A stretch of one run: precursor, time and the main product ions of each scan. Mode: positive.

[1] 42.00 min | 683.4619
idx | MZ | abundance
1 | 576.4907 | 5
2 | 568.0573 | 4
3 | 477.4273 | 8
4 | 475.3063 | 5
5 | 371.2040 | 7
6 | 370.4034 | 100
7 | 314.3413 | 39
8 | 305.3142 | 4
9 | 300.3243 | 12
10 | 282.2793 | 5
11 | 265.2719 | 13
12 | 264.2681 | 30
13 | 140.9438 | 5
14 | 131.0836 | 5
15 | 108.1060 | 5
16 | 107.9709 | 5
17 | 107.0539 | 5

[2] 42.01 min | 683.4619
idx | MZ | abundance
1 | 666.4994 | 100
2 | 665.6232 | 33
3 | 638.7004 | 4
4 | 627.5357 | 6
5 | 625.5971 | 9
6 | 623.5510 | 8
7 | 609.5939 | 8
8 | 607.4719 | 5
9 | 502.7592 | 6
10 | 477.4814 | 7
11 | 429.2882 | 3
12 | 371.2798 | 6
13 | 370.4164 | 79
14 | 311.3723 | 3
15 | 309.2854 | 5
16 | 266.0823 | 3
17 | 265.3039 | 7
18 | 264.2968 | 6

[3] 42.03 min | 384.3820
idx | MZ | abundance
1 | 384.3824 | 21
2 | 366.3725 | 100
3 | 354.3716 | 4
4 | 342.3722 | 8
5 | 338.3789 | 4
6 | 324.3621 | 23
7 | 323.3304 | 22
8 | 310.3101 | 69
9 | 300.2888 | 6
10 | 299.1639 | 6
11 | 272.2948 | 9
12 | 254.2476 | 3
13 | 240.2320 | 4
14 | 226.2167 | 5
15 | 212.2006 | 5
16 | 198.1856 | 4
17 | 184.1695 | 4
18 | 97.1007 | 6

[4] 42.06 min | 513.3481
idx | MZ | abundance
1 | 513.3483 | 22
2 | 457.2858 | 100
3 | 401.2234 | 19

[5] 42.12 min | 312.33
idx | MZ | abundance
1 | 295.2490 | 17
2 | 294.3687 | 100
3 | 284.2494 | 19
4 | 280.1154 | 8
5 | 276.3200 | 25
6 | 269.3026 | 9
7 | 267.2502 | 9
8 | 259.2905 | 7
9 | 256.2848 | 9
10 | 254.2268 | 8
11 | 253.3100 | 14
12 | 214.2362 | 7
13 | 183.2323 | 13
14 | 176.0722 | 6
15 | 172.1202 | 6
16 | 138.8795 | 6
17 | 128.1555 | 6
18 | 85.1116 | 6

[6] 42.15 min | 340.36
idx | MZ | abundance
1 | 325.0998 | 6
2 | 323.3595 | 32
3 | 322.3455 | 100
4 | 311.3559 | 17
5 | 298.3294 | 4
6 | 284.3408 | 8
7 | 276.0655 | 9
8 | 267.3372 | 9
9 | 262.2742 | 5
10 | 256.2843 | 8
11 | 228.2848 | 5
12 | 226.1616 | 4
13 | 225.2757 | 4
14 | 169.1865 | 7
15 | 155.1993 | 4
16 | 113.1184 | 10
17 | 97.1287 | 5
18 | 71.0924 | 11

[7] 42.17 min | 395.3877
idx | MZ | abundance
1 | 339.1925 | 14
2 | 191.1792 | 11
3 | 163.1481 | 11
4 | 151.1479 | 30
5 | 149.1323 | 39
6 | 139.1114 | 9
7 | 137.1324 | 25
8 | 135.1167 | 18
9 | 125.1323 | 9
10 | 125.0958 | 20
11 | 123.1167 | 57
12 | 121.1010 | 27
13 | 111.1165 | 32
14 | 109.1009 | 100
15 | 107.0854 | 19
16 | 97.1008 | 42
17 | 97.0644 | 9
18 | 95.0852 | 43

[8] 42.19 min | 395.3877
idx | MZ | abundance
1 | 378.3266 | 16
2 | 377.3172 | 100
3 | 359.4034 | 41
4 | 354.3792 | 6
5 | 339.2771 | 16
6 | 337.2957 | 9
7 | 319.3138 | 6
8 | 233.2150 | 9
9 | 191.1514 | 21
10 | 165.2166 | 7
11 | 151.0924 | 10
12 | 149.1734 | 18
13 | 137.1522 | 8
14 | 125.1653 | 8
15 | 123.1069 | 10
16 | 109.0884 | 13
17 | 97.0653 | 12
18 | 95.1280 | 8

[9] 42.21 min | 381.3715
idx | MZ | abundance
1 | 381.3741 | 16
2 | 364.3748 | 6
3 | 363.3346 | 100
4 | 353.2681 | 13
5 | 345.4206 | 18
6 | 325.2034 | 34
7 | 323.2583 | 6
8 | 311.3510 | 7
9 | 307.2686 | 6
10 | 297.2296 | 9
11 | 269.2125 | 9
12 | 255.2791 | 7
13 | 241.1896 | 7
14 | 185.2249 | 4
15 | 177.2110 | 4
16 | 153.1842 | 3
17 | 125.1405 | 5
18 | 109.1425 | 5

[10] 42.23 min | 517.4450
idx | MZ | abundance
1 | 502.4303 | 13
2 | 445.4242 | 4
3 | 405.9637 | 3
4 | 405.3086 | 100
5 | 363.3366 | 19
6 | 251.2508 | 2

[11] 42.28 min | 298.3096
idx | MZ | abundance
1 | 298.3461 | 80
2 | 298.3106 | 100
3 | 298.2606 | 1
4 | 298.2196 | 5
5 | 298.1651 | 1
6 | 297.3346 | 13

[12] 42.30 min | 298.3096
idx | MZ | abundance
1 | 284.3108 | 4
2 | 283.2275 | 5
3 | 281.2488 | 54
4 | 280.2401 | 100
5 | 278.2060 | 6
6 | 242.2740 | 5
7 | 239.2111 | 8
8 | 238.1885 | 8
9 | 214.2494 | 5
10 | 212.2066 | 5
11 | 203.1793 | 4
12 | 190.2198 | 4
13 | 165.1717 | 3
14 | 164.1949 | 4
15 | 158.0383 | 4
16 | 155.1976 | 5
17 | 85.1107 | 45

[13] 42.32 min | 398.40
idx | MZ | abundance
1 | 381.3775 | 42
2 | 380.4224 | 100
3 | 368.4509 | 12
4 | 362.3891 | 6
5 | 351.4225 | 7
6 | 343.1999 | 7
7 | 324.3338 | 3
8 | 299.2752 | 13
9 | 286.3170 | 3
10 | 285.3563 | 4
11 | 146.0693 | 31

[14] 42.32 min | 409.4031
idx | MZ | abundance
1 | 391.3923 | 32
2 | 219.2103 | 17
3 | 165.1635 | 29
4 | 163.1482 | 25
5 | 151.1479 | 31
6 | 149.1320 | 19
7 | 139.1114 | 14
8 | 137.1324 | 67
9 | 135.1170 | 21
10 | 125.1320 | 19
11 | 123.1166 | 100
12 | 121.1010 | 30
13 | 111.1166 | 54
14 | 109.1009 | 76
15 | 107.0852 | 13
16 | 99.0801 | 20
17 | 97.1008 | 54
18 | 95.0851 | 59

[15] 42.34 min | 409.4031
idx | MZ | abundance
1 | 392.3076 | 5
2 | 391.3568 | 100
3 | 373.4504 | 10
4 | 367.4160 | 3
5 | 353.1754 | 2
6 | 351.3494 | 3
7 | 335.3237 | 3
8 | 293.2606 | 3
9 | 267.2130 | 2
10 | 255.2206 | 7
11 | 237.2271 | 3
12 | 205.2038 | 3
13 | 165.1986 | 3
14 | 163.1635 | 2
15 | 125.1182 | 3
16 | 123.0600 | 6
17 | 109.1449 | 3
18 | 95.1228 | 4

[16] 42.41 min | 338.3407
idx | MZ | abundance
1 | 321.3374 | 100
2 | 303.2434 | 49
3 | 296.3444 | 4
4 | 282.2682 | 19
5 | 279.0549 | 3
6 | 254.2558 | 20
7 | 240.2867 | 18
8 | 226.2144 | 11
9 | 219.1926 | 3
10 | 212.2379 | 15
11 | 198.2419 | 15
12 | 191.1917 | 3
13 | 184.2297 | 4
14 | 181.1431 | 2
15 | 163.1476 | 4
16 | 139.1326 | 3
17 | 123.1551 | 4
18 | 97.1248 | 8

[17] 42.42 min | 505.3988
idx | MZ | abundance
1 | 488.4801 | 7
2 | 487.4705 | 100
3 | 469.4648 | 11
4 | 461.4378 | 3
5 | 459.5318 | 5
6 | 449.2754 | 78
7 | 448.3219 | 19
8 | 447.4446 | 12
9 | 445.4225 | 5
10 | 431.4293 | 4
11 | 405.3609 | 4
12 | 393.3168 | 9
13 | 389.3517 | 4
14 | 377.3681 | 4
15 | 361.2617 | 3
16 | 347.4216 | 3
17 | 279.3196 | 3
18 | 237.1628 | 3

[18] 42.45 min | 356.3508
idx | MZ | abundance
1 | 339.3636 | 100
2 | 338.3722 | 84
3 | 328.2621 | 6
4 | 327.3849 | 5
5 | 326.3748 | 96
6 | 310.2989 | 3
7 | 300.3040 | 28
8 | 298.3347 | 8
9 | 296.3215 | 11
10 | 294.2120 | 4
11 | 286.3488 | 7
12 | 282.2617 | 3
13 | 268.0058 | 9
14 | 227.2545 | 4
15 | 212.1979 | 4
16 | 203.1639 | 3
17 | 198.2556 | 4
18 | 184.1076 | 5

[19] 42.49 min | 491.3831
idx | MZ | abundance
1 | 474.4662 | 6
2 | 473.4903 | 100
3 | 463.5159 | 3
4 | 455.4388 | 8
5 | 447.3486 | 3
6 | 446.5150 | 3
7 | 435.3025 | 9
8 | 434.5071 | 6
9 | 433.4386 | 10
10 | 431.3978 | 10
11 | 417.4704 | 5
12 | 379.4356 | 4
13 | 347.3857 | 3
14 | 264.3219 | 2
15 | 165.1819 | 3
16 | 151.1423 | 4
17 | 123.1564 | 5
18 | 109.0400 | 2

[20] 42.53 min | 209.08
idx | MZ | abundance
1 | 191.0697 | 100
2 | 167.0213 | 62
3 | 149.0277 | 94
4 | 139.1259 | 5

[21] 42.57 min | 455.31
idx | MZ | abundance
1 | 438.3769 | 43
2 | 437.4283 | 100
3 | 423.4568 | 18
4 | 422.4616 | 7
5 | 413.3676 | 34
6 | 411.4366 | 10
7 | 409.4331 | 12
8 | 400.1869 | 10
9 | 399.2307 | 72
10 | 395.2213 | 14
11 | 385.3456 | 9
12 | 329.3244 | 18
13 | 315.2176 | 21
14 | 245.1402 | 16
15 | 217.1884 | 27
16 | 216.1204 | 55
17 | 207.2009 | 8
18 | 175.1328 | 8

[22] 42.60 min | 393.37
idx | MZ | abundance
1 | 393.3705 | 100
2 | 376.2591 | 22
3 | 375.3617 | 43
4 | 249.2209 | 13
5 | 207.1740 | 13
6 | 183.1378 | 50
7 | 179.1794 | 15
8 | 165.1637 | 19
9 | 155.1067 | 13
10 | 151.1480 | 23
11 | 141.0909 | 13
12 | 137.1324 | 47
13 | 123.1166 | 39
14 | 113.0594 | 15
15 | 111.1166 | 24
16 | 109.1010 | 41
17 | 97.1008 | 20
18 | 95.0851 | 27

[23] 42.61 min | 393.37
idx | MZ | abundance
1 | 376.2885 | 36
2 | 375.3821 | 100
3 | 357.3722 | 13
4 | 347.3585 | 9
5 | 337.3668 | 11
6 | 309.3247 | 16
7 | 295.2865 | 13
8 | 291.3099 | 6
9 | 281.2643 | 13
10 | 267.2843 | 11
11 | 253.2593 | 11
12 | 249.2841 | 9
13 | 239.2206 | 8
14 | 225.1972 | 7
15 | 165.1852 | 9
16 | 151.1227 | 6
17 | 123.1121 | 7
18 | 109.1376 | 6

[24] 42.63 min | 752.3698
idx | MZ | abundance
1 | 743.6110 | 26
2 | 735.5523 | 76
3 | 734.6427 | 100
4 | 733.7792 | 26
5 | 707.5097 | 24
6 | 694.6261 | 23
7 | 693.6187 | 29
8 | 692.7345 | 20
9 | 651.3353 | 52
10 | 636.3636 | 19
11 | 626.7145 | 92
12 | 625.5912 | 62
13 | 622.5319 | 21
14 | 611.6429 | 47
15 | 501.2530 | 46
16 | 392.3934 | 34
17 | 227.1689 | 18
18 | 184.1206 | 69

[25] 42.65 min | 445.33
idx | MZ | abundance
1 | 429.1594 | 23
2 | 427.3874 | 92
3 | 389.1964 | 84
4 | 333.3111 | 36
5 | 314.3594 | 60
6 | 307.2047 | 67
7 | 305.2551 | 22
8 | 289.0905 | 67
9 | 287.1782 | 46
10 | 193.1695 | 10
11 | 189.1343 | 11
12 | 149.0485 | 12
13 | 141.1150 | 48
14 | 139.0617 | 100
15 | 132.0783 | 47
16 | 99.1054 | 18
17 | 85.0657 | 22
18 | 83.0389 | 13

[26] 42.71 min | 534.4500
idx | MZ | abundance
1 | 516.4985 | 35
2 | 506.4709 | 39
3 | 457.3570 | 63
4 | 422.1823 | 40
5 | 343.1936 | 33
6 | 308.3252 | 64
7 | 279.0164 | 39
8 | 268.1990 | 36
9 | 261.8415 | 39
10 | 259.2357 | 40
11 | 207.9214 | 36
12 | 202.7694 | 36
13 | 140.1428 | 47
14 | 123.1168 | 84
15 | 109.1003 | 100
16 | 106.0578 | 32
17 | 96.0433 | 36
18 | 95.0848 | 55

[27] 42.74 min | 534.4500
idx | MZ | abundance
1 | 525.6246 | 4
2 | 517.3725 | 37
3 | 516.4518 | 100
4 | 502.4762 | 4
5 | 499.4102 | 13
6 | 498.6057 | 8
7 | 488.6526 | 5
8 | 479.2458 | 17
9 | 478.2899 | 12
10 | 477.3596 | 8
11 | 476.5469 | 17
12 | 474.4749 | 11
13 | 453.3356 | 5
14 | 422.4608 | 7
15 | 412.3921 | 5
16 | 308.3159 | 6
17 | 266.2287 | 5
18 | 250.0378 | 5

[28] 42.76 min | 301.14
idx | MZ | abundance
1 | 284.3265 | 12
2 | 283.2908 | 90
3 | 282.3354 | 12
4 | 273.3197 | 12
5 | 265.1842 | 18
6 | 259.2509 | 27
7 | 257.2095 | 11
8 | 255.2519 | 20
9 | 240.2646 | 100
10 | 203.1660 | 16
11 | 201.0886 | 10
12 | 197.1231 | 11
13 | 191.1136 | 10
14 | 189.2421 | 12
15 | 161.9905 | 19
16 | 161.0828 | 13
17 | 151.1940 | 13
18 | 135.1532 | 17

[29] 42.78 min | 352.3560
idx | MZ | abundance
1 | 352.3573 | 100
2 | 335.3303 | 14
3 | 321.3152 | 3
4 | 317.3202 | 2
5 | 303.3040 | 4
6 | 285.2790 | 2
7 | 163.1481 | 2
8 | 151.1483 | 3
9 | 149.1324 | 4
10 | 137.1324 | 3
11 | 135.1167 | 4
12 | 125.1318 | 2
13 | 123.1167 | 4
14 | 121.1013 | 2
15 | 111.1167 | 5
16 | 109.1009 | 6
17 | 97.1008 | 7
18 | 95.0852 | 6

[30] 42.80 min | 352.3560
idx | MZ | abundance
1 | 336.3684 | 25
2 | 335.3665 | 100
3 | 318.3904 | 7
4 | 317.3546 | 26
5 | 303.3258 | 24
6 | 297.3542 | 10
7 | 295.2736 | 8
8 | 285.3127 | 56
9 | 283.2949 | 9
10 | 269.3217 | 13
11 | 255.3036 | 8
12 | 241.1987 | 7
13 | 227.2670 | 10
14 | 207.2304 | 8
15 | 151.1747 | 12
16 | 137.1782 | 9
17 | 123.1280 | 6
18 | 109.0817 | 7

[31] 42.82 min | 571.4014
idx | MZ | abundance
1 | 563.1458 | 43
2 | 554.5270 | 52
3 | 553.5148 | 100
4 | 552.5826 | 25
5 | 542.1414 | 8
6 | 537.7475 | 11
7 | 536.4974 | 11
8 | 534.5644 | 11
9 | 525.4591 | 9
10 | 516.2304 | 12
11 | 515.2289 | 53
12 | 513.5475 | 11
13 | 512.7746 | 8
14 | 510.7750 | 9
15 | 485.5711 | 8
16 | 459.4660 | 12
17 | 267.2940 | 10
18 | 165.1986 | 10

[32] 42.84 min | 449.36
idx | MZ | abundance
1 | 432.3725 | 6
2 | 431.4577 | 100
3 | 413.4015 | 8
4 | 393.3390 | 12
5 | 391.4200 | 16
6 | 389.3881 | 6
7 | 309.2068 | 37
8 | 308.2154 | 34
9 | 307.2650 | 13
10 | 291.1970 | 16
11 | 290.1708 | 14
12 | 289.2036 | 8
13 | 165.1909 | 9
14 | 151.1082 | 10
15 | 142.1233 | 17
16 | 141.1499 | 25
17 | 137.1735 | 5
18 | 123.0643 | 14

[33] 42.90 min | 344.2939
idx | MZ | abundance
1 | 330.2579 | 11
2 | 327.2189 | 100
3 | 313.2676 | 10
4 | 309.1986 | 12
5 | 302.2325 | 8
6 | 289.1988 | 27
7 | 284.3216 | 6
8 | 267.1863 | 8
9 | 261.1924 | 7
10 | 254.2361 | 55
11 | 251.1407 | 9
12 | 246.0934 | 9
13 | 228.1875 | 11
14 | 218.1395 | 14
15 | 201.0679 | 9
16 | 175.1180 | 6
17 | 151.0736 | 10
18 | 106.1067 | 13

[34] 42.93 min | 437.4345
idx | MZ | abundance
1 | 419.4271 | 14
2 | 392.3886 | 40
3 | 381.1581 | 23
4 | 193.1956 | 14
5 | 191.1796 | 23
6 | 177.1636 | 14
7 | 165.1639 | 31
8 | 151.1480 | 100
9 | 149.1322 | 26
10 | 137.1325 | 57
11 | 135.1167 | 13
12 | 127.1117 | 25
13 | 125.1324 | 23
14 | 123.1167 | 90
15 | 111.1166 | 85
16 | 109.1010 | 99
17 | 97.1009 | 72
18 | 95.0852 | 54

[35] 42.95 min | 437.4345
idx | MZ | abundance
1 | 420.4010 | 6
2 | 419.3926 | 100
3 | 401.4221 | 16
4 | 393.3916 | 12
5 | 392.3791 | 16
6 | 391.3983 | 6
7 | 381.1495 | 10
8 | 377.3159 | 9
9 | 309.2635 | 7
10 | 193.2305 | 8
11 | 191.2325 | 7
12 | 179.2067 | 6
13 | 165.2018 | 8
14 | 151.1311 | 24
15 | 137.1506 | 10
16 | 125.1240 | 6
17 | 111.1208 | 8
18 | 109.0890 | 11

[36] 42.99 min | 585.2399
idx | MZ | abundance
1 | 568.3342 | 63
2 | 567.6699 | 100
3 | 566.7463 | 36
4 | 553.5035 | 7
5 | 550.4503 | 6
6 | 549.6585 | 5
7 | 529.2503 | 85
8 | 527.5050 | 10
9 | 483.5144 | 5
10 | 473.4998 | 4
11 | 459.4253 | 7
12 | 455.1979 | 5
13 | 452.4609 | 5
14 | 424.1960 | 4
15 | 341.1853 | 5
16 | 340.1809 | 50
17 | 304.2489 | 5
18 | 211.2589 | 27

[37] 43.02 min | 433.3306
idx | MZ | abundance
1 | 415.4322 | 23
2 | 377.3229 | 5
3 | 375.3534 | 4
4 | 349.4003 | 4
5 | 335.3432 | 3
6 | 321.2638 | 5
7 | 307.2033 | 37
8 | 293.1622 | 39
9 | 289.0929 | 94
10 | 275.7037 | 3
11 | 275.0959 | 100
12 | 195.1702 | 5
13 | 167.0899 | 3
14 | 149.0030 | 43
15 | 141.1120 | 82
16 | 127.1124 | 67
17 | 99.0907 | 21
18 | 85.1109 | 49

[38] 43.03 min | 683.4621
idx | MZ | abundance
1 | 658.0115 | 7
2 | 651.5212 | 7
3 | 521.5592 | 6
4 | 501.7502 | 7
5 | 477.4315 | 10
6 | 370.4042 | 100
7 | 362.8737 | 7
8 | 314.3428 | 32
9 | 307.7278 | 7
10 | 301.2242 | 6
11 | 300.3244 | 12
12 | 297.1652 | 8
13 | 255.1185 | 8
14 | 239.1268 | 9
15 | 195.0987 | 10
16 | 135.8884 | 7
17 | 90.9476 | 5

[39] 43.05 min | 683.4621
idx | MZ | abundance
1 | 666.3613 | 100
2 | 665.5276 | 48
3 | 651.6951 | 4
4 | 647.7784 | 5
5 | 638.6697 | 5
6 | 627.3896 | 19
7 | 625.6659 | 11
8 | 624.6605 | 7
9 | 623.6066 | 12
10 | 609.5890 | 8
11 | 571.4813 | 11
12 | 477.4570 | 6
13 | 453.1169 | 5
14 | 413.4077 | 10
15 | 370.4211 | 86
16 | 314.3769 | 18
17 | 311.2401 | 10
18 | 297.2355 | 5

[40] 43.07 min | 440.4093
idx | MZ | abundance
1 | 440.4097 | 51
2 | 384.3469 | 3
3 | 340.3206 | 100
4 | 300.2895 | 19
5 | 283.2632 | 29
6 | 123.1168 | 4
7 | 102.0911 | 4

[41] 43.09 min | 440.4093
idx | MZ | abundance
1 | 423.4081 | 11
2 | 422.4161 | 6
3 | 384.3629 | 8
4 | 340.9596 | 4
5 | 340.3287 | 100
6 | 300.2640 | 20
7 | 283.2933 | 15

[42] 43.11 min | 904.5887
idx | MZ | abundance
1 | 887.7104 | 63
2 | 886.6271 | 100
3 | 875.6315 | 16
4 | 868.5463 | 36
5 | 852.6116 | 16
6 | 845.1240 | 26
7 | 819.5717 | 24
8 | 817.5502 | 48
9 | 806.6171 | 17
10 | 791.6832 | 20
11 | 669.6940 | 17
12 | 649.7009 | 20
13 | 645.6458 | 54
14 | 607.4583 | 90
15 | 605.6609 | 25
16 | 527.5967 | 19
17 | 284.2195 | 17
18 | 283.1624 | 17

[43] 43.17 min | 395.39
idx | MZ | abundance
1 | 378.2349 | 10
2 | 377.3592 | 100
3 | 359.3521 | 49
4 | 339.1451 | 10
5 | 337.4123 | 8
6 | 319.3983 | 7
7 | 233.1749 | 8
8 | 193.2369 | 6
9 | 191.1646 | 24
10 | 167.1886 | 6
11 | 151.1162 | 9
12 | 149.0658 | 17
13 | 137.0592 | 6
14 | 125.0735 | 10
15 | 123.0878 | 12
16 | 111.0926 | 11
17 | 109.1121 | 15
18 | 95.0877 | 7

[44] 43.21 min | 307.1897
idx | MZ | abundance
1 | 290.2691 | 2
2 | 289.2488 | 31
3 | 265.2306 | 3
4 | 251.1528 | 13
5 | 190.9753 | 2
6 | 167.0533 | 59
7 | 153.1552 | 2
8 | 149.0372 | 100
9 | 141.1844 | 22
10 | 123.1521 | 3
11 | 83.0844 | 3
12 | 57.0882 | 3

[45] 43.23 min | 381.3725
idx | MZ | abundance
1 | 364.3010 | 7
2 | 363.3658 | 100
3 | 353.3665 | 7
4 | 349.3621 | 6
5 | 345.3231 | 14
6 | 335.4060 | 5
7 | 325.1952 | 34
8 | 311.2310 | 6
9 | 307.2430 | 5
10 | 297.3342 | 12
11 | 283.3438 | 9
12 | 268.9684 | 12
13 | 265.1897 | 4
14 | 255.2288 | 10
15 | 241.1963 | 5
16 | 227.0781 | 6
17 | 213.2358 | 5
18 | 97.0920 | 4

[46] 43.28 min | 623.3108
idx | MZ | abundance
1 | 606.3141 | 23
2 | 605.6939 | 13
3 | 604.4266 | 3
4 | 567.3063 | 100
5 | 511.2281 | 12
6 | 322.0531 | 10
7 | 267.1942 | 18

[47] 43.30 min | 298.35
idx | MZ | abundance
1 | 282.3370 | 7
2 | 281.2628 | 39
3 | 280.2803 | 100
4 | 270.3359 | 13
5 | 268.2669 | 5
6 | 266.2488 | 10
7 | 262.2409 | 21
8 | 252.2303 | 11
9 | 239.2457 | 21
10 | 230.1952 | 6
11 | 225.2692 | 5
12 | 211.0944 | 6
13 | 210.2673 | 7
14 | 196.9251 | 8
15 | 184.1410 | 7
16 | 162.1581 | 8
17 | 123.0488 | 9
18 | 111.1135 | 9

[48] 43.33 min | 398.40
idx | MZ | abundance
1 | 398.4012 | 43
2 | 380.3880 | 100
3 | 368.3883 | 26
4 | 356.3773 | 4
5 | 352.3574 | 2
6 | 350.3799 | 4
7 | 343.0728 | 30
8 | 340.3555 | 4
9 | 338.3772 | 6
10 | 285.2974 | 4
11 | 155.1161 | 2
12 | 146.0813 | 18
13 | 123.1168 | 4
14 | 116.0708 | 2
15 | 111.1162 | 4
16 | 109.1012 | 3
17 | 102.0906 | 3
18 | 97.1008 | 4

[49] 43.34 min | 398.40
idx | MZ | abundance
1 | 381.3475 | 49
2 | 380.3987 | 100
3 | 368.4032 | 11
4 | 366.4268 | 2
5 | 363.2995 | 4
6 | 356.3597 | 6
7 | 352.3605 | 11
8 | 343.2014 | 6
9 | 340.3265 | 3
10 | 339.1819 | 2
11 | 338.3197 | 2
12 | 300.2546 | 2
13 | 299.1135 | 10
14 | 285.3327 | 2
15 | 268.2025 | 2
16 | 146.1298 | 16

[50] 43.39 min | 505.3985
idx | MZ | abundance
1 | 497.5415 | 3
2 | 488.5338 | 12
3 | 487.5067 | 100
4 | 486.4046 | 8
5 | 469.5278 | 12
6 | 460.4579 | 6
7 | 459.5110 | 7
8 | 449.2577 | 21
9 | 448.3654 | 4
10 | 447.4650 | 13
11 | 445.4212 | 16
12 | 441.4019 | 7
13 | 389.4708 | 4
14 | 323.3889 | 4
15 | 307.2206 | 5
16 | 235.2596 | 3
17 | 179.2041 | 3
18 | 123.1463 | 5

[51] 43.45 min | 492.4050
idx | MZ | abundance
1 | 476.4226 | 4
2 | 475.4538 | 49
3 | 474.8171 | 4
4 | 457.4073 | 4
5 | 448.3343 | 100
6 | 447.3448 | 14
7 | 437.2153 | 11
8 | 435.4192 | 3
9 | 433.4511 | 5
10 | 393.3938 | 2
11 | 309.3689 | 2

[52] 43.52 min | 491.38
idx | MZ | abundance
1 | 474.4940 | 7
2 | 473.4911 | 100
3 | 472.4454 | 5
4 | 455.4022 | 8
5 | 446.4181 | 3
6 | 445.4478 | 5
7 | 435.4044 | 8
8 | 434.4824 | 5
9 | 433.4123 | 8
10 | 431.3447 | 10
11 | 417.4323 | 6
12 | 403.1797 | 3
13 | 394.4760 | 4
14 | 365.2830 | 3
15 | 335.3889 | 3
16 | 165.1788 | 5
17 | 137.0726 | 3
18 | 123.0821 | 9

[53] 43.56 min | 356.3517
idx | MZ | abundance
1 | 339.3251 | 20
2 | 338.3761 | 21
3 | 338.3452 | 20
4 | 328.3193 | 4
5 | 326.3414 | 100
6 | 310.3105 | 4
7 | 308.3319 | 7
8 | 300.3262 | 8
9 | 296.3315 | 6
10 | 294.3176 | 4
11 | 240.2672 | 2
12 | 140.0629 | 2
13 | 111.1168 | 3
14 | 97.1009 | 5

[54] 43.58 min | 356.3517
idx | MZ | abundance
1 | 339.3398 | 100
2 | 338.4025 | 31
3 | 326.3474 | 24
4 | 310.3664 | 5
5 | 308.3425 | 2
6 | 300.2954 | 5

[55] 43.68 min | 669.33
idx | MZ | abundance
1 | 660.7769 | 10
2 | 652.4112 | 83
3 | 651.6398 | 100
4 | 650.7099 | 25
5 | 633.8320 | 11
6 | 632.7045 | 22
7 | 631.8014 | 43
8 | 630.7518 | 53
9 | 624.5140 | 63
10 | 623.1957 | 12
11 | 613.5401 | 65
12 | 611.6536 | 15
13 | 595.5620 | 12
14 | 557.4998 | 15
15 | 543.5742 | 13
16 | 495.2467 | 11
17 | 340.1679 | 17
18 | 295.3271 | 61

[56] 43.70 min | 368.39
idx | MZ | abundance
1 | 354.3476 | 8
2 | 353.2088 | 28
3 | 351.3878 | 21
4 | 350.3517 | 100
5 | 340.4124 | 15
6 | 327.1854 | 6
7 | 323.3550 | 3
8 | 313.3680 | 5
9 | 312.2793 | 41
10 | 311.2799 | 10
11 | 310.3615 | 33
12 | 309.3855 | 5
13 | 307.2332 | 7
14 | 298.2950 | 7
15 | 256.1819 | 11
16 | 178.1111 | 3
17 | 177.1814 | 3
18 | 124.0410 | 4

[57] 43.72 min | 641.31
idx | MZ | abundance
1 | 624.4398 | 40
2 | 623.5921 | 100
3 | 622.4796 | 9
4 | 610.7017 | 9
5 | 605.1674 | 20
6 | 596.5432 | 8
7 | 595.5450 | 11
8 | 585.3561 | 41
9 | 583.4504 | 16
10 | 581.5429 | 16
11 | 567.5494 | 10
12 | 525.5369 | 8
13 | 517.4995 | 52
14 | 395.3176 | 7
15 | 340.0458 | 25
16 | 283.3015 | 10
17 | 267.3314 | 36
18 | 255.2854 | 10

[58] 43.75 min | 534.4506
idx | MZ | abundance
1 | 517.5128 | 21
2 | 516.5978 | 100
3 | 515.9658 | 11
4 | 515.0153 | 4
5 | 499.5214 | 6
6 | 498.5865 | 7
7 | 492.5912 | 5
8 | 491.3260 | 3
9 | 479.4082 | 5
10 | 478.2610 | 16
11 | 474.5658 | 10
12 | 447.3491 | 10
13 | 422.3811 | 4
14 | 408.3963 | 3
15 | 366.3229 | 3
16 | 361.1018 | 3
17 | 324.3517 | 3
18 | 238.2326 | 3

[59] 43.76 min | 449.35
idx | MZ | abundance
1 | 431.4120 | 100
2 | 391.4403 | 18
3 | 309.1591 | 72
4 | 308.1747 | 58
5 | 307.1773 | 16
6 | 291.2078 | 64
7 | 290.1147 | 59
8 | 289.0067 | 24
9 | 151.1867 | 12
10 | 143.1094 | 21
11 | 142.1247 | 68
12 | 141.1524 | 88
13 | 123.0744 | 11
14 | 109.1207 | 9
15 | 100.0913 | 14
16 | 99.0923 | 24
17 | 86.1016 | 16
18 | 85.0981 | 36

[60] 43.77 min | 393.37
idx | MZ | abundance
1 | 393.3717 | 100
2 | 376.2599 | 19
3 | 375.3622 | 50
4 | 357.3515 | 16
5 | 207.1745 | 17
6 | 183.1381 | 54
7 | 179.1797 | 20
8 | 179.1433 | 13
9 | 165.1639 | 20
10 | 165.1274 | 15
11 | 151.1483 | 29
12 | 141.0912 | 14
13 | 137.1326 | 53
14 | 123.1169 | 46
15 | 111.1167 | 24
16 | 109.1011 | 43
17 | 97.1010 | 24
18 | 95.0853 | 31

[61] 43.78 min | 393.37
idx | MZ | abundance
1 | 376.2752 | 23
2 | 375.3705 | 100
3 | 357.3841 | 13
4 | 347.3695 | 9
5 | 337.3004 | 8
6 | 323.2971 | 10
7 | 309.2851 | 17
8 | 295.2248 | 13
9 | 291.2131 | 7
10 | 281.2560 | 11
11 | 267.2505 | 10
12 | 253.2087 | 9
13 | 249.2080 | 9
14 | 239.2098 | 11
15 | 225.1630 | 7
16 | 207.2014 | 7
17 | 183.1281 | 8
18 | 165.1513 | 8

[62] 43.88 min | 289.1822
idx | MZ | abundance
1 | 273.0963 | 8
2 | 272.1569 | 31
3 | 271.2593 | 100
4 | 242.8878 | 13
5 | 231.2298 | 12
6 | 229.2156 | 45
7 | 228.1948 | 29
8 | 205.1490 | 35
9 | 201.1162 | 18
10 | 191.1676 | 14
11 | 189.2082 | 15
12 | 177.2226 | 26
13 | 137.1104 | 7
14 | 135.1328 | 29
15 | 126.0578 | 8
16 | 123.1651 | 30
17 | 119.0362 | 6
18 | 107.0766 | 30

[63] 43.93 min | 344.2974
idx | MZ | abundance
1 | 328.6674 | 11
2 | 327.3382 | 64
3 | 325.7772 | 14
4 | 316.2729 | 13
5 | 314.2796 | 6
6 | 311.3870 | 11
7 | 309.2261 | 20
8 | 303.2434 | 6
9 | 295.1148 | 7
10 | 289.1079 | 41
11 | 275.2822 | 7
12 | 268.2887 | 10
13 | 259.0904 | 8
14 | 255.0010 | 8
15 | 254.2150 | 100
16 | 219.2166 | 9
17 | 175.0653 | 8
18 | 157.1200 | 7

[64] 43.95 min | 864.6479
idx | MZ | abundance
1 | 847.6063 | 25
2 | 679.5485 | 3
3 | 515.3492 | 3
4 | 487.3283 | 3
5 | 284.3055 | 2
6 | 283.2351 | 3
7 | 255.2245 | 100
8 | 227.1888 | 71

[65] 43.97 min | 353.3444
idx | MZ | abundance
1 | 335.3741 | 100
2 | 317.3581 | 27
3 | 311.3489 | 15
4 | 309.2911 | 6
5 | 307.2512 | 8
6 | 297.2767 | 10
7 | 295.3489 | 6
8 | 285.2751 | 60
9 | 269.3117 | 5
10 | 253.2726 | 6
11 | 227.1899 | 7
12 | 177.1760 | 9
13 | 163.2002 | 6
14 | 149.1795 | 5
15 | 125.1633 | 6
16 | 123.1543 | 10
17 | 111.0791 | 11
18 | 109.0816 | 12

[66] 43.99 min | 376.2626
idx | MZ | abundance
1 | 359.2550 | 60
2 | 358.2641 | 100
3 | 348.4202 | 6
4 | 341.3608 | 15
5 | 319.3159 | 6
6 | 316.2446 | 9
7 | 303.3027 | 7
8 | 302.2968 | 23
9 | 294.2626 | 13
10 | 293.2337 | 55
11 | 262.9589 | 9
12 | 157.1597 | 17
13 | 149.1562 | 8
14 | 137.1758 | 8
15 | 124.0940 | 9
16 | 123.1279 | 12
17 | 111.1033 | 10
18 | 99.0844 | 10

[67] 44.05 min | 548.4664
idx | MZ | abundance
1 | 532.4487 | 4
2 | 531.4688 | 54
3 | 530.5947 | 87
4 | 516.5212 | 5
5 | 513.5308 | 38
6 | 512.4913 | 9
7 | 503.5927 | 4
8 | 502.6859 | 5
9 | 493.2511 | 100
10 | 491.5749 | 7
11 | 490.5580 | 8
12 | 489.8388 | 5
13 | 474.4618 | 4
14 | 461.5083 | 6
15 | 460.4510 | 5
16 | 437.4438 | 6
17 | 265.2351 | 4
18 | 210.2151 | 4

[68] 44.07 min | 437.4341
idx | MZ | abundance
1 | 419.4551 | 100
2 | 401.4580 | 13
3 | 392.4495 | 23
4 | 381.3504 | 4
5 | 377.3964 | 9
6 | 335.4177 | 5
7 | 293.2937 | 6
8 | 233.2542 | 5
9 | 191.1987 | 6
10 | 179.1556 | 5
11 | 165.2144 | 5
12 | 151.1979 | 10
13 | 137.0398 | 8
14 | 125.1242 | 6
15 | 123.0861 | 9
16 | 109.0869 | 10
17 | 97.1337 | 4
18 | 95.1014 | 5

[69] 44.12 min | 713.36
idx | MZ | abundance
1 | 696.4446 | 100
2 | 695.7996 | 33
3 | 694.4534 | 8
4 | 678.5965 | 5
5 | 677.5236 | 5
6 | 674.7746 | 2
7 | 657.4899 | 3
8 | 655.7338 | 12
9 | 654.5333 | 39
10 | 650.3588 | 6
11 | 627.7281 | 2
12 | 625.4734 | 3
13 | 185.1648 | 3
14 | 184.0778 | 25

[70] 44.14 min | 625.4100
idx | MZ | abundance
1 | 608.2813 | 9
2 | 607.3964 | 100
3 | 569.3688 | 57
4 | 568.4911 | 13
5 | 567.6637 | 3
6 | 533.4683 | 39
7 | 517.3895 | 35
8 | 515.3829 | 30
9 | 513.2870 | 6
10 | 503.4923 | 9
11 | 411.3123 | 10
12 | 387.2793 | 3
13 | 341.1624 | 8
14 | 339.2455 | 11
15 | 269.2117 | 3
16 | 267.1558 | 4
17 | 251.0451 | 11
18 | 201.1514 | 4

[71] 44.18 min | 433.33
idx | MZ | abundance
1 | 416.3716 | 4
2 | 415.3717 | 25
3 | 377.3479 | 2
4 | 375.4048 | 4
5 | 349.4000 | 3
6 | 307.1603 | 24
7 | 293.1335 | 27
8 | 289.0735 | 96
9 | 275.0820 | 100
10 | 273.2205 | 2
11 | 265.2464 | 2
12 | 195.1346 | 10
13 | 177.2151 | 3
14 | 167.1338 | 2
15 | 149.0124 | 35
16 | 141.0945 | 75
17 | 127.0848 | 63
18 | 123.1267 | 2

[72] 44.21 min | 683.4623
idx | MZ | abundance
1 | 666.4848 | 62
2 | 665.5658 | 89
3 | 664.7403 | 25
4 | 647.6541 | 15
5 | 627.5839 | 31
6 | 625.5710 | 28
7 | 624.5029 | 29
8 | 623.4345 | 21
9 | 608.7703 | 11
10 | 607.5270 | 12
11 | 589.5450 | 10
12 | 571.5555 | 11
13 | 553.2411 | 11
14 | 551.5505 | 12
15 | 477.4371 | 10
16 | 370.4077 | 100
17 | 314.3924 | 16
18 | 184.0417 | 16

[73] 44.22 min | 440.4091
idx | MZ | abundance
1 | 440.4094 | 100
2 | 384.3469 | 3
3 | 340.3206 | 56
4 | 300.2894 | 14
5 | 283.2631 | 10
6 | 123.1167 | 2

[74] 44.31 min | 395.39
idx | MZ | abundance
1 | 378.4612 | 6
2 | 377.4010 | 100
3 | 359.3936 | 51
4 | 339.3301 | 7
5 | 233.2650 | 10
6 | 205.2579 | 6
7 | 191.1669 | 27
8 | 167.2086 | 6
9 | 165.1945 | 7
10 | 163.1353 | 6
11 | 151.1589 | 10
12 | 149.1169 | 20
13 | 137.1808 | 8
14 | 125.1026 | 10
15 | 123.1416 | 18
16 | 111.1289 | 10
17 | 109.0971 | 15
18 | 95.0960 | 10

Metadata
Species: Homo sapiens
Instrument: LTQ Orbitrap Velos
Material: primary human microvascular endothelial cells
Treatment: icMERS-CoV infection
Extract: MPLEx chloroform phase (lipids)
Time: 48 h
Method: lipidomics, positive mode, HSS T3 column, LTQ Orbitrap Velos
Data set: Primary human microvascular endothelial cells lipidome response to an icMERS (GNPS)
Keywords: omics, lipidomics, MERS-CoV
Accession: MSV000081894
